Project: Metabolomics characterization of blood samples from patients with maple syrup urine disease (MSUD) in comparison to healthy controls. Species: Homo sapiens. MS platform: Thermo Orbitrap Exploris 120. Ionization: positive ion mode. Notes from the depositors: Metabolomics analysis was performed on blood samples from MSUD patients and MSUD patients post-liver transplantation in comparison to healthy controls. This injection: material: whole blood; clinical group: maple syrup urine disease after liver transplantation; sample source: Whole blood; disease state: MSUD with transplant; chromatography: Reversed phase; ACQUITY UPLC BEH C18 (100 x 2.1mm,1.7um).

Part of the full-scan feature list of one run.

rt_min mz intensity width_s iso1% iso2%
0.05 142.959 1.3e5 4 - -
0.06 182.985 1.1e6 5 6 -
0.06 113.964 5.2e5 5 3 -
0.06 139.963 3.7e5 5 - -
0.06 182.962 2.8e5 19 - -
0.06 157.974 2.3e5 5 - -
0.06 131.974 1.5e5 6 - -
0.06 90.948 1.2e5 4 - -
0.06 134.958 1.1e5 5 - -
0.06 164.948 6.5e5 6 - -
0.06 146.938 2.5e5 4 - -
0.06 347.018 1.3e5 5 - -
0.06 116.948 1.1e5 5 - -
0.06 200.000 1.0e5 5 - -
0.08 143.959 4.8e5 2 - -
0.11 102.128 9.9e4 24 - -
0.13 182.985 5.3e5 12 - -
0.20 143.959 5.9e5 18 - -
0.21 101.096 4.7e5 20 - -
0.24 74.096 1.2e6 9 - -
0.26 153.956 9.7e5 8 2 -
0.26 181.951 7.6e5 8 - -
0.26 156.966 1.6e5 14 - -
0.27 448.291 2.6e5 19 25 -
0.29 570.713 2.2e5 5 19 -
0.30 186.956 1.2e6 14 3 -
0.30 153.956 1.1e6 7 - -
0.30 176.972 9.4e5 15 3 -
0.30 181.951 9.1e5 7 2 -
0.30 482.811 4.1e5 15 - -
0.30 213.923 3.9e5 14 - -
0.30 114.972 3.1e5 13 - -
0.30 280.868 3.1e5 6 - -
0.30 454.816 2.6e5 16 - -
0.30 125.961 2.4e5 13 - -
0.30 107.951 2.4e5 12 - -
0.30 204.967 1.9e5 14 - -
0.30 130.967 1.8e5 10 - -
0.30 303.884 1.7e5 3 - -
0.30 133.950 1.2e5 14 - -
0.30 149.961 1.2e5 14 - -
0.30 161.945 1.0e5 13 - -
0.30 117.935 9.7e4 13 - -
0.31 177.956 4.9e5 18 - -
0.31 231.933 2.3e5 14 - -
0.31 294.884 1.2e5 16 - -
0.31 485.812 1.1e5 4 18 -
0.31 236.939 1.0e5 12 - -
0.32 74.096 1.3e6 7 - -
0.34 91.058 9.7e4 21 - -
0.37 71.073 3.3e5 3 - -
0.37 94.104 1.7e5 4 - -
0.37 85.590 1.6e5 3 - -
0.38 112.112 2.3e5 4 - -
0.38 102.617 1.8e5 3 - -
0.38 110.009 7.0e5 1 - -
0.39 166.986 6.4e5 1 - -
0.39 305.148 2.9e5 2 - -
0.39 174.025 1.3e6 1 - -
0.39 129.139 8.5e5 4 10 -
0.39 148.027 4.3e5 1 - -
0.39 204.928 2.7e5 3 - -
0.39 204.220 2.0e5 4 - -
0.39 315.067 1.7e5 3 - -
0.39 147.162 1.5e5 3 - -
0.39 175.031 1.5e5 3 - -
0.39 91.027 1.4e5 2 - -
0.39 307.144 1.0e5 3 - -
0.40 88.023 1.4e6 1 - -
0.40 182.962 2.8e5 3 - -
0.40 161.029 2.0e5 3 - -
0.40 308.218 1.5e5 4 - -
0.40 189.061 1.5e5 2 - -
0.40 72.081 1.3e5 2 - -
0.40 232.923 3.3e5 2 - -
0.40 129.979 2.8e5 2 - -
0.40 152.969 2.7e5 2 - -
0.40 198.541 2.1e5 2 - -
0.40 227.944 1.8e5 3 - -
0.40 231.035 1.7e5 2 - -
0.40 293.898 1.5e5 2 - -
0.40 277.921 1.4e5 2 - -
0.40 99.034 1.4e5 3 - -
0.40 193.002 1.4e5 2 - -
0.40 191.040 1.3e5 2 - -
0.40 331.045 1.2e5 2 - -
0.41 249.926 8.3e5 3 - -
0.41 99.531 7.6e5 2 - -
0.41 165.024 5.1e5 3 - -
0.41 142.035 4.3e5 2 - -
0.41 106.963 4.0e5 2 - -
0.41 169.046 2.3e5 2 - -
0.41 170.030 2.3e5 3 - -
0.41 317.901 2.0e5 2 - -
0.41 163.003 1.6e5 3 - -
0.41 244.947 1.5e5 1 - -
0.41 158.037 1.5e5 2 - -
0.41 188.040 1.4e5 2 - -
0.41 165.061 1.4e5 3 - -
0.41 147.990 1.4e5 2 - -
0.41 189.007 1.4e5 2 - -
0.41 471.208 1.3e5 2 - -
0.41 429.848 1.1e5 2 - -
0.41 145.035 1.0e6 3 13 64
0.41 147.014 1.0e6 2 12 15
0.41 171.992 9.1e5 3 - -
0.41 147.050 6.1e5 3 - -
0.41 143.002 5.5e5 2 - -
0.41 81.521 4.9e5 2 - -
0.41 88.953 4.9e5 2 - -
0.41 177.024 4.6e5 3 - -
0.41 288.956 4.4e5 2 - -
0.41 261.005 3.7e5 2 24 41
0.41 138.991 3.3e5 2 - -
0.41 162.991 3.2e5 2 - -
0.41 259.015 2.9e5 3 - -
0.41 160.993 2.8e5 2 - -
0.41 79.520 2.6e5 2 - -
0.41 159.014 2.6e5 3 - -
0.41 246.979 2.5e5 2 - -
0.41 265.903 2.2e5 3 - -
0.41 248.901 2.1e5 3 - -
0.41 250.934 2.1e5 3 - -
0.41 220.944 1.9e5 2 - -
0.41 174.991 1.7e5 2 - -
0.41 248.976 1.6e5 2 - -
0.41 177.007 1.4e5 2 - -
0.41 144.981 1.4e5 2 - -
0.41 362.886 1.4e5 2 - -
0.41 164.040 1.3e5 2 - -
0.41 225.987 1.3e5 2 - -
0.41 165.036 1.2e5 2 - -
0.41 70.514 1.2e5 2 - -
0.41 110.542 1.2e5 2 - -
0.41 140.002 1.1e5 1 - -
0.41 236.921 1.1e5 3 - -
0.41 256.982 9.8e4 2 - -
0.41 160.045 9.7e4 2 - -
0.42 68.982 9.3e5 3 - -
0.42 147.025 7.4e5 2 - -
0.42 119.019 6.2e5 2 11 11
0.42 162.007 5.5e5 3 - -
0.42 221.931 5.5e5 3 - -
0.42 222.979 5.5e5 2 - -
0.42 287.959 5.4e5 2 - -
0.42 168.051 5.0e5 2 - -
0.42 182.962 4.1e5 2 20 22
0.42 152.036 3.6e5 2 - -
0.42 173.066 3.2e5 2 - -
0.42 161.012 3.0e5 2 - -
0.42 173.029 2.8e5 2 - -
0.42 234.181 2.8e5 2 - -
0.42 179.004 2.5e5 2 - -
0.42 190.989 2.3e5 2 - -
0.42 255.939 2.2e5 3 - -
0.42 144.992 2.1e5 3 - -
0.42 190.002 2.1e5 3 - -
0.42 175.045 2.1e5 2 - -
0.42 149.597 2.0e5 2 - -
0.42 333.878 2.0e5 2 - -
0.42 163.028 1.9e5 2 - -
0.42 170.066 1.9e5 3 - -
0.42 260.010 1.8e5 2 - -
0.42 70.980 1.6e5 1 - -
0.42 314.953 1.5e5 2 - -
0.42 163.045 1.4e5 2 - -
0.42 186.061 1.4e5 2 - -
0.42 414.884 1.4e5 2 - -
0.42 118.035 1.3e5 2 - -
0.42 67.510 1.3e5 1 - -
0.42 273.949 1.2e5 2 - -
0.42 260.016 1.1e5 2 - -
0.42 572.836 1.1e5 1 - -
0.42 432.894 1.1e5 1 - -
0.42 255.944 1.0e5 2 - -
0.42 334.961 1.0e5 2 - -
0.42 109.005 1.0e5 2 - -
0.42 201.974 1.4e6 2 11 13
0.42 217.951 1.3e6 2 17 -
0.42 221.982 1.1e6 2 20 -
0.42 348.942 1.0e6 2 30 28
0.42 250.939 1.0e6 2 - -
0.42 243.000 8.9e5 2 - -
0.42 243.997 8.9e5 2 13 -
0.42 330.931 8.6e5 2 32 34
0.42 346.909 8.2e5 2 - -
0.42 198.940 7.6e5 2 16 20
0.42 214.918 7.6e5 2 - -
0.42 400.939 7.4e5 2 - -
0.42 304.969 6.2e5 2 - -
0.42 257.977 6.1e5 2 - -
0.42 302.936 5.9e5 2 20 36
0.42 239.967 5.7e5 2 - -
0.42 416.916 5.2e5 2 - -
0.42 157.015 4.3e5 2 - -
0.42 402.936 4.3e5 2 - -
0.42 401.940 4.1e5 2 - -
0.42 100.025 3.7e5 3 - -
0.42 332.964 3.6e5 2 - -
0.42 417.917 3.0e5 2 - -
